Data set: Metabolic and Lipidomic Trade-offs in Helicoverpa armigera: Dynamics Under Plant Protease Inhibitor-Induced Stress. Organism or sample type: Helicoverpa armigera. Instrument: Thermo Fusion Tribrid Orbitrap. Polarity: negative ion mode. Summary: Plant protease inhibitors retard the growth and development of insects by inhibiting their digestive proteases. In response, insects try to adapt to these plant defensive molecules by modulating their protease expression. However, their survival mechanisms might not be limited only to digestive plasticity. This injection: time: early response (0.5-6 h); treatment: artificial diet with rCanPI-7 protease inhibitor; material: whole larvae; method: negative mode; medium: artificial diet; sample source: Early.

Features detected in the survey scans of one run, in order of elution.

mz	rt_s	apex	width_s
875.531	422	4.5e4	14
508.340	422	3.2e4	16
383.316	422	1.3e4	12
390.880	422	1.0e4	85
768.482	422	9.7e3	36
533.234	424	1.7e4	16
636.406	426	3.9e4	9
873.516	426	3.0e4	12
481.332	426	1.9e4	21
649.480	426	1.9e4	14
620.411	426	1.2e4	9
945.573	426	1.2e4	9
495.296	426	1.1e4	9
860.565	428	7.5e4	21
859.535	428	3.4e4	11
536.372	428	3.0e4	11
905.541	428	2.8e4	11
457.127	428	2.6e4	11
596.393	428	2.4e4	14
527.337	428	2.0e4	32
895.513	428	1.8e4	9
339.200	428	1.7e4	44
410.176	428	1.7e4	11
449.161	428	1.7e4	11
458.129	428	1.7e4	11
509.384	428	1.5e4	11
536.169	428	1.2e4	14
553.198	428	1.1e4	18
928.553	428	1.0e4	44
608.151	428	9.5e3	12
1006.644	428	9.0e3	21
426.171	429	7.3e4	12
327.254	429	6.9e4	20
400.147	429	5.8e4	9
397.168	429	5.6e4	14
646.427	429	4.9e4	11
265.148	429	4.0e4	20
563.504	429	3.9e4	9
349.236	429	3.4e4	18
453.130	429	2.7e4	12
505.335	429	2.4e4	12
468.182	429	2.4e4	12
456.129	429	2.3e4	12
236.105	429	2.1e4	46
299.919	429	2.1e4	14
325.184	429	2.0e4	32
311.168	429	1.8e4	23
402.145	429	1.8e4	9
329.152	429	1.6e4	12
461.130	429	1.6e4	11
463.379	429	1.6e4	11
455.128	429	1.4e4	11
485.210	429	1.4e4	21
420.250	429	1.3e4	345
328.168	429	1.0e4	36
479.374	429	1.0e4	21
621.185	429	9.7e3	21
439.322	429	9.5e3	7
461.363	429	9.2e3	40
609.474	431	3.4e4	18
459.128	431	3.4e4	12
695.522	431	3.0e4	23
379.179	431	2.7e4	12
407.177	431	2.1e4	16
575.373	431	1.8e4	11
773.517	431	1.4e4	25
469.345	431	1.2e4	9
432.361	431	1.1e4	9
619.458	431	1.1e4	46
993.594	433	8.9e4	11
625.359	433	8.4e4	12
983.565	433	4.1e4	11
395.244	433	4.0e4	11
615.330	433	2.2e4	11
525.335	433	1.5e4	12
463.343	433	1.4e4	14
571.331	433	1.3e4	7
1010.584	433	1.1e4	7
565.345	433	9.9e3	12
310.174	433	9.9e3	46
683.282	435	9.2e4	16
751.269	435	5.5e4	14
537.278	435	2.1e4	19
746.498	435	1.2e4	37
741.241	435	1.1e4	23
564.297	435	9.3e3	28
721.537	436	5.4e4	14
819.257	436	4.3e4	16
887.244	436	2.5e4	23
675.495	436	2.4e4	19
837.628	436	1.8e4	11
840.539	436	1.7e4	20
605.266	436	1.4e4	12
955.231	436	1.3e4	23
456.218	436	1.3e4	25
440.223	436	1.2e4	25
673.253	436	1.1e4	28
1023.219	436	1.0e4	11
689.173	436	1.0e4	32
479.299	438	1.3e4	21
789.525	438	9.2e3	12
1056.657	440	6.2e4	12
457.226	440	4.9e4	16
1124.644	440	1.7e4	12
723.594	440	1.4e4	12
752.487	440	1.3e4	25
511.319	440	1.1e4	33
695.411	440	1.1e4	25
705.543	440	1.1e4	18
1192.632	440	1.0e4	11
473.221	440	9.9e3	7
417.301	440	9.3e3	24
559.307	444	5.5e4	21
627.295	444	3.0e4	16
695.282	444	2.0e4	19
341.269	444	1.4e4	26
763.269	444	1.4e4	16
831.257	444	1.0e4	10
899.244	445	9.3e3	19
825.107	447	1.7e4	12
735.505	447	1.0e4	26
905.473	449	1.2e4	12
973.460	449	1.0e4	10
769.498	450	3.5e4	14
837.485	450	2.0e4	14
834.550	450	1.3e4	38
876.560	450	1.0e4	17
421.311	452	1.5e4	10
637.432	452	1.1e4	8
897.489	454	1.2e4	63
313.275	454	1.1e4	24
786.843	454	1.1e4	19
410.176	454	9.1e3	22
527.871	454	9.0e3	21
792.860	456	2.8e4	19
718.855	456	2.0e4	21
310.210	456	1.8e4	255
1020.660	456	1.7e4	14
850.818	456	1.3e4	15
451.343	456	9.2e3	30
481.335	457	4.9e4	12
772.515	457	2.9e4	70
977.599	457	2.5e4	10
782.831	457	2.2e4	17
697.538	457	1.9e4	16
931.594	457	1.3e4	12
716.840	457	1.1e4	19
860.847	457	1.1e4	17
638.824	457	9.3e3	26
784.828	457	9.2e3	14
651.496	459	1.2e4	35
571.437	459	1.1e4	51
862.582	461	5.9e4	35
1013.475	461	5.6e4	82
723.553	461	4.7e4	14
775.533	461	1.6e4	21
560.333	461	1.3e4	12
737.521	462	3.8e4	23
493.310	462	3.1e4	23
970.251	462	2.1e4	34
699.470	462	1.1e4	14
1106.225	462	9.1e3	36
987.679	464	7.2e4	11
901.260	464	7.2e4	36
1009.661	464	6.2e4	12
1077.648	464	3.8e4	11
595.293	464	3.2e4	20
1145.635	464	2.7e4	14
691.281	464	2.7e4	23
759.269	464	2.3e4	14
494.316	464	2.2e4	25
891.232	464	2.1e4	36
713.272	464	1.9e4	21
577.297	464	1.8e4	23
756.260	464	1.8e4	28
623.294	464	1.7e4	23
397.332	464	1.6e4	12
645.285	464	1.5e4	25
825.241	464	1.2e4	32
369.174	464	9.6e3	20
493.315	466	6.0e4	25
493.320	466	5.6e4	16
553.320	466	5.4e4	23
527.281	466	2.0e4	21
757.253	466	1.5e4	32
493.370	466	1.4e4	14
619.282	468	5.9e4	28
687.269	468	5.4e4	32
969.247	468	4.4e4	37
493.364	468	2.4e4	23
827.256	468	1.8e4	28
646.301	468	1.3e4	23
781.260	468	1.1e4	30
511.310	470	6.9e4	20
755.257	470	4.1e4	34
823.244	470	3.4e4	32
929.579	470	1.9e4	18
539.432	470	1.4e4	85
895.243	470	1.3e4	30
1095.193	470	9.2e3	41
